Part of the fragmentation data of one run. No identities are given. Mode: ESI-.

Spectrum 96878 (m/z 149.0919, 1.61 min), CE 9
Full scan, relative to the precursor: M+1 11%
mz,intensity
107.0448,9
107.0556,2
128.9710,39
128.9869,21
136.0144,22
147.0712,10
149.0922,100

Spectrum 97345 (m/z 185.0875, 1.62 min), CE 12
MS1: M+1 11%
mz,intensity
107.0455,16
108.0490,2
109.0246,2
114.0521,100
115.0543,9
116.0530,4
116.0675,6
122.8895,2

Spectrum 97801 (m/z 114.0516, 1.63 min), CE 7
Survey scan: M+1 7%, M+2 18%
mz,intensity
100.9177,7
112.0224,7
114.0516,100

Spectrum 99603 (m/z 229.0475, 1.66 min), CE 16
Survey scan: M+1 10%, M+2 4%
mz,intensity
149.0923,100
150.0876,12
165.0699,2
172.8734,3
229.0488,24

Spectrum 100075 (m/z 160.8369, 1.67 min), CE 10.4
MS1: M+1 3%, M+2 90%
mz,intensity
103.0375,10
104.0329,10
119.0103,9
120.9329,26
128.8491,7
142.9893,14
143.8501,14
143.8828,6
160.8354,100

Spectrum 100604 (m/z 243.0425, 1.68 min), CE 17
mz,intensity
114.0514,100
115.0559,6
116.0422,13
130.0542,3
142.0527,2
148.0477,4
163.0611,3
164.0677,3
165.0854,50
166.0936,4
171.9980,3
172.0119,2
185.0873,8
201.0566,3
201.0990,3
203.0768,14

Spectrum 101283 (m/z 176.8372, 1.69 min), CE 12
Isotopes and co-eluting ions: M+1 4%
mz,intensity
118.9400,25
119.0433,13
122.0320,38
133.0602,12
134.0259,2
134.0569,39
134.0823,9
134.9629,11
135.0600,23
135.9110,14
136.0454,27
136.9147,17
137.0255,10
140.9209,10
141.8689,16
142.8674,2
144.8626,7
148.9347,4
160.8237,19
164.0212,5
176.8398,100

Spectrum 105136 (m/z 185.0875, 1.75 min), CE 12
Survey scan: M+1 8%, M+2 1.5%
mz,intensity
107.0455,12
114.0520,100
115.0551,17
128.0125,5
129.0506,3
167.1054,3
185.0912,3

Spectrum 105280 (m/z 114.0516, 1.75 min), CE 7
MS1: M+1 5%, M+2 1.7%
mz,intensity
114.0503,100

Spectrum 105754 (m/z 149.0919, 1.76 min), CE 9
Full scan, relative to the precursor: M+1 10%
mz,intensity
102.9893,11
109.0135,14
118.8872,9
118.9364,10
149.0927,100

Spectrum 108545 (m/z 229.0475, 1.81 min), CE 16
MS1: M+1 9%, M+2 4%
mz,intensity
149.0928,100
150.0943,9
229.0470,18

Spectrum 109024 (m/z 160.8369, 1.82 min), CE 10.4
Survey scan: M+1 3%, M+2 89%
mz,intensity
106.0085,4
106.9943,8
116.8902,18
118.0185,16
118.9212,18
135.0437,15
147.0293,24
147.0411,19
148.0483,15
160.8362,100

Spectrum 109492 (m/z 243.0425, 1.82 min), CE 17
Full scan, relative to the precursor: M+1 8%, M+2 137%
mz,intensity
108.0146,3
112.0374,2
114.0518,100
115.0548,12
116.0300,7
116.0483,5
148.0480,7
163.0701,3
165.0870,44
165.1231,3
166.0910,4
170.8808,3
172.0052,6
173.9812,3
185.0823,5
190.9027,2
203.0586,4
203.0791,5
207.0486,2
216.9662,3
243.0460,3

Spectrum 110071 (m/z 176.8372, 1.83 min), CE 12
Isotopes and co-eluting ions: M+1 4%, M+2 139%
mz,intensity
106.0171,18
118.9369,21
122.0246,12
133.0195,9
134.0582,9
135.0639,8
136.9195,6
141.8476,16
141.8654,44
141.8910,2
142.8706,14
158.8942,9
161.8853,22
176.8363,100

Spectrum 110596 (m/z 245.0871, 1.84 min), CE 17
mz,intensity
105.0163,9
107.0416,7
108.0194,7
112.9858,10
114.0512,72
115.0231,7
115.0560,24
116.0315,26
116.0582,7
141.1036,9
142.0620,10
148.8539,5
160.8345,8
165.0835,100
166.0903,28
173.9856,6
185.0891,7
201.0901,5
201.1083,5
203.0781,42
204.0766,9
226.8701,5

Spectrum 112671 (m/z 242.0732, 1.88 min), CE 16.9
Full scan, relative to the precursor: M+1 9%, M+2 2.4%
mz,intensity
114.0521,100
115.0494,8
116.0443,4
142.0574,3
148.0476,11
149.0504,2
152.9893,13
159.0885,2
163.0435,3
163.0724,5
165.0844,19
168.0371,34
169.0355,5
169.9799,3
171.0009,5
171.9965,6
172.0092,4
173.9954,3
181.1019,3
185.0893,10
204.9700,2
242.0716,10

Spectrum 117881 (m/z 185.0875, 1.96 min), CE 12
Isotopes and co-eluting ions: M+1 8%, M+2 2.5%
mz,intensity
107.0474,11
108.8984,3
114.0514,100
115.0453,8
116.0541,5
118.9311,3
122.8838,4
129.0503,2

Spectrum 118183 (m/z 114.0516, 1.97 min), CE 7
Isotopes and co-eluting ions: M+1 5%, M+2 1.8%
mz,intensity
100.9192,23
114.0516,100

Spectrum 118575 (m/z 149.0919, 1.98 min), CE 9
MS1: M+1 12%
mz,intensity
105.9990,2
131.0276,5
133.0481,6
133.0665,11
134.0981,2
136.0128,9
147.0753,4
149.0942,100

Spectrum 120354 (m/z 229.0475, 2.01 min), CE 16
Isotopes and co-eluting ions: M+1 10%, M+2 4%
mz,intensity
149.0925,100
150.0958,13
172.8705,2
229.0487,12

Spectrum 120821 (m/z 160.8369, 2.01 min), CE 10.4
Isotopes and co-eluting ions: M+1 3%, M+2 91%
mz,intensity
142.9592,31
147.0415,35
160.8354,100

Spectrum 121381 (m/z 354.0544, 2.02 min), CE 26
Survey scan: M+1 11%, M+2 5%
mz,intensity
112.9662,30
145.9668,21
146.8642,21
149.0893,53
164.0678,28
166.9757,29
166.9950,28
170.8754,100
186.0317,31
187.9628,48
210.9501,30
214.9438,25
229.0485,62
232.9753,21
246.7796,20
257.9303,43
259.0118,41
260.8387,28
261.0034,20
277.9931,23
297.1304,42
298.8434,27

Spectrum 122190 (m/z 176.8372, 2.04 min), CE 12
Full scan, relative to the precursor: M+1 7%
mz,intensity
100.9940,9
118.8948,22
118.9327,7
119.0384,6
122.0293,21
134.0299,15
134.9710,30
136.0495,8
141.8526,10
141.8658,30
143.8375,9
144.8667,8
159.8887,20
160.8147,13
160.8381,12
176.8385,100

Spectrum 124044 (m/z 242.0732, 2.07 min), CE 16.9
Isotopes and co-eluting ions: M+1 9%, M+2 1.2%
mz,intensity
114.0543,22
129.0107,5
138.9932,18
148.0431,25
149.0327,11
152.9706,19
152.9899,44
153.9830,5
157.9822,3
165.0768,7
168.0352,100
169.0149,6
169.0335,7
170.0122,6
170.9967,14
171.9746,7
173.0097,10
203.0803,8
215.0647,7
222.9761,8
242.0741,58

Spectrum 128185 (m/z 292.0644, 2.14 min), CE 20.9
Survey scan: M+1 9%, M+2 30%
mz,intensity
116.9061,4
127.8624,4
150.0887,4
152.9646,6
152.9920,28
166.9465,5
167.9933,4
168.0208,30
168.0382,51
169.0416,12
170.9776,5
170.9999,11
174.0358,4
180.9145,4
234.8500,5
237.0801,7
242.0347,7
242.0736,100
243.0434,14
243.0706,6
252.9846,4
254.8471,4

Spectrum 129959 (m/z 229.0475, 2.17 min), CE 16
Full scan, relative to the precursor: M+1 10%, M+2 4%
mz,intensity
149.0930,100
150.0722,4
150.0934,12
151.1026,2
229.0435,10

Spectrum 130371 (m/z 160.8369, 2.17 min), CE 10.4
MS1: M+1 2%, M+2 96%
mz,intensity
116.9136,8
118.9250,11
119.0311,9
132.0282,13
160.8368,100

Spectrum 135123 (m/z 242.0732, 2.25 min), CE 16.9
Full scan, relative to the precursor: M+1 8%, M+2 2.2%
mz,intensity
114.0412,12
116.0455,21
116.0605,13
148.0471,39
149.0542,16
149.0834,13
152.9942,48
162.9326,17
163.0630,54
163.0730,38
164.0818,20
165.0865,75
168.0127,35
168.0380,100
169.0420,33
170.8806,19
170.9993,23
185.8703,12
203.0794,23
225.0137,13
229.9921,13
242.0732,43

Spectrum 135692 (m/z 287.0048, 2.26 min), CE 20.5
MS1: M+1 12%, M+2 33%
mz,intensity
114.0540,3
148.0735,3
149.0428,2
149.0922,100
150.0752,3
150.0954,13
170.8791,15
172.8756,4
176.9091,2
193.9993,3
199.9967,3
211.0669,3
214.9186,3
217.9837,2
229.0489,99
230.0550,12
231.0184,2
231.0408,2
232.9171,3
238.9765,3
251.0214,3
254.9117,3

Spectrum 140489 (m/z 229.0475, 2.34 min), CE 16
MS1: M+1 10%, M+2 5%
mz,intensity
149.0921,100
150.0768,6
150.0956,15
151.0891,2
229.0498,15

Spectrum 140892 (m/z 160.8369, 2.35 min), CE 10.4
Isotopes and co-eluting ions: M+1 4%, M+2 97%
mz,intensity
118.0269,35
142.9785,26
160.8353,100

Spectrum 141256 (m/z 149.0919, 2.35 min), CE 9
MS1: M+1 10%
mz,intensity
110.9012,95
133.0562,86
134.0652,100

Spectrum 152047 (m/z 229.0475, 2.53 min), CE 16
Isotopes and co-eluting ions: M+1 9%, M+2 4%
mz,intensity
149.0928,100
150.0953,6
229.0476,12

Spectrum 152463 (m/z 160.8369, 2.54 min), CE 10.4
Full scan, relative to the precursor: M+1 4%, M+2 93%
mz,intensity
117.8945,15
118.0230,6
142.9745,16
160.8376,100

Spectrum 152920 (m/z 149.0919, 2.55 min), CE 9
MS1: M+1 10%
mz,intensity
104.9726,3
106.9810,5
119.9143,4
128.9790,6
149.0929,100

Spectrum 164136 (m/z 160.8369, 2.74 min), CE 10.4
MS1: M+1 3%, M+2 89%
mz,intensity
118.0251,11
160.8369,100

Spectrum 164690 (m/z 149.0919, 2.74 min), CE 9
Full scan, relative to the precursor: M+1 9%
mz,intensity
105.9883,28
107.0464,100
118.8726,43
118.8908,23
119.8828,21

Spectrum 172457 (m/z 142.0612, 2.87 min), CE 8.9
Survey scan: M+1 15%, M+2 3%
mz,intensity
105.9960,13
116.0438,39
117.0491,3
140.0427,7
142.0585,100

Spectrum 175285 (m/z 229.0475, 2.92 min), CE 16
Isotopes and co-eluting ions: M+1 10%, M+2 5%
mz,intensity
149.0924,100
150.0967,24
155.9088,3
229.0439,13

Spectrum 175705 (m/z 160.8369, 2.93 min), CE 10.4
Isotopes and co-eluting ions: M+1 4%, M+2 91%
mz,intensity
116.9249,10
118.0344,3
132.0921,2
143.9850,12
156.7997,2
160.8377,100

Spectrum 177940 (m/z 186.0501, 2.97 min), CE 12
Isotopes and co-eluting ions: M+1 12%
mz,intensity
107.0302,4
107.0481,15
115.0539,4
116.0459,5
117.0465,3
121.8976,3
124.8836,3
125.8606,3
139.9388,4
140.0241,3
140.0466,3
141.0438,5
142.0620,100
142.1204,4
142.9748,3
143.0375,6
143.0644,9
143.8502,4
144.8607,3
150.9132,7
168.8575,13

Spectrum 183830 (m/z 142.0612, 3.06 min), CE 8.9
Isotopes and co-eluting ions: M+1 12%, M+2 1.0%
mz,intensity
115.0555,1
116.0240,9
116.0454,3
117.0492,5
118.0382,5
140.0503,5
142.0614,100

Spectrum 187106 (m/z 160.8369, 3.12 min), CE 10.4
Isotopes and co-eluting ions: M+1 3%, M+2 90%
mz,intensity
116.9060,25
134.0299,5
143.8667,7
160.8350,100

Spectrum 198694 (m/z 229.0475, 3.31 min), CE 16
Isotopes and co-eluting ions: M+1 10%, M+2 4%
mz,intensity
140.9541,2
149.0923,100
150.0819,5
150.0975,8
170.8686,2
182.9420,2
196.8807,2
214.9042,3
229.0454,23

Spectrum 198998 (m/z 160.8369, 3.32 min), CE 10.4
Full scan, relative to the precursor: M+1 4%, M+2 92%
mz,intensity
119.0315,15
125.8700,6
160.8371,100

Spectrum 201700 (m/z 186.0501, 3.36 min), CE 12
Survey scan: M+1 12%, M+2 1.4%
mz,intensity
107.0377,5
115.0474,5
116.0470,21
116.9862,7
117.0457,8
120.9768,4
125.0715,9
140.0461,4
140.9911,2
142.0589,100
142.9203,4
143.0637,40
144.0657,4
156.9087,6
168.8539,3
170.8486,2

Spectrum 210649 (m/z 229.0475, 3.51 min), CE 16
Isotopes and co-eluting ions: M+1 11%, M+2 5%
mz,intensity
133.0406,3
149.0922,100
150.0714,5
150.0945,15
164.0681,3
184.8726,2
184.9436,4
229.0483,10

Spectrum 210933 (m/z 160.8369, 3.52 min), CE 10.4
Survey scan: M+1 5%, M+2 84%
mz,intensity
103.0518,12
157.8568,4
160.8353,100

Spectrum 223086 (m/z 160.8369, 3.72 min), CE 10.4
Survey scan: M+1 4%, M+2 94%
mz,intensity
116.9209,11
118.8754,14
143.8588,6
160.8387,100

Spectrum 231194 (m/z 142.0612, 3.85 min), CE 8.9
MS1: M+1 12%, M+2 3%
mz,intensity
112.9013,3
116.0440,25
117.0305,4
140.0253,9
140.0448,6
142.0574,100

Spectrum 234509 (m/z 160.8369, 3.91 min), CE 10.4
mz,intensity
116.9251,12
118.0202,35
118.8833,8
143.8584,14
160.8390,100

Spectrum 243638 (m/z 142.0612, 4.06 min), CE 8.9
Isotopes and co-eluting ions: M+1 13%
mz,intensity
100.9483,8
116.0344,19
118.9330,7
142.0592,100

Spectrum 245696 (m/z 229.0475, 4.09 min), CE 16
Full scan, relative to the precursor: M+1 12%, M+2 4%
mz,intensity
149.0249,4
149.0923,100
149.1227,4
150.0912,10
163.0170,3
168.9927,3
189.9814,2
229.0466,15

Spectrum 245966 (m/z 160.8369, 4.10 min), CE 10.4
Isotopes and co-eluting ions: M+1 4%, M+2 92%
mz,intensity
118.0288,7
119.0059,23
160.8355,100

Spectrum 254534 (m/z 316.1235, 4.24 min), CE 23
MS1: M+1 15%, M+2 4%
mz,intensity
107.9934,100
108.9849,7
148.0192,11
160.0609,7
165.0506,5
177.0762,10
178.0823,29
179.0790,6
192.9785,6
197.9868,11
202.0041,5
206.1131,5
219.8217,7
229.0011,10
288.0462,11
288.0690,8
288.0945,31
289.0696,5
289.0970,5
289.1363,7
290.1026,5
316.1226,21

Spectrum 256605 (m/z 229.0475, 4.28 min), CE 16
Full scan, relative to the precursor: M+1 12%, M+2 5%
mz,intensity
149.0904,100
150.0906,9
151.0543,4
151.0719,3
152.9969,3
170.8756,5
173.8707,4
175.8964,2
194.8681,4
214.9066,3
229.0479,25

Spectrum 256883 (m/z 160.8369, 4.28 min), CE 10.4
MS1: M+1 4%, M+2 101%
mz,intensity
121.0237,9
127.8666,18
128.8407,16
143.8752,10
145.8911,9
160.8336,100

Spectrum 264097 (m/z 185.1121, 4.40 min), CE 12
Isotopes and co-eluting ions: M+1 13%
mz,intensity
107.0446,43
116.0459,39
116.9682,11
123.1139,17
125.8701,21
139.0993,40
141.1200,31
141.8556,55
142.0432,32
142.0581,70
142.1225,24
143.0554,25
144.9548,14
147.8956,11
148.9047,32
151.8686,16
166.8541,37
167.0995,100
167.8534,22
167.8728,12
168.8565,43
169.9078,11

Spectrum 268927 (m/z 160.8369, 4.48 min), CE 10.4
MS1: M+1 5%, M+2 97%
mz,intensity
118.8980,6
125.8681,13
142.9984,4
143.8613,32
160.8347,100

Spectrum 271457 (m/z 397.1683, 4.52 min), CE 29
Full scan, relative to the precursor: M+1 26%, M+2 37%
mz,intensity
109.0213,38
124.0025,53
128.8727,73
130.0849,56
132.8757,55
137.0331,59
145.0678,41
147.0416,75
150.0595,60
165.0816,42
187.0100,61
192.9818,43
203.9793,38
213.0299,39
229.0062,62
237.0751,100
297.1485,48
306.0677,38
336.9775,51
339.1343,38
342.9091,60
369.1187,39

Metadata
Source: Homo sapiens
Instrument: Agilent 6550 QTOF
Study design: Case-control metabolomics of follicular fluid from women undergoing IVF, comparing women with unexplained infertility to controls whose male partners had abnormal semen parameters. Samples were analysed by HILIC and reversed-phase LC-MS/MS in positive and negative modes.
Material: follicular fluid
Method: RPLC negative mode
Run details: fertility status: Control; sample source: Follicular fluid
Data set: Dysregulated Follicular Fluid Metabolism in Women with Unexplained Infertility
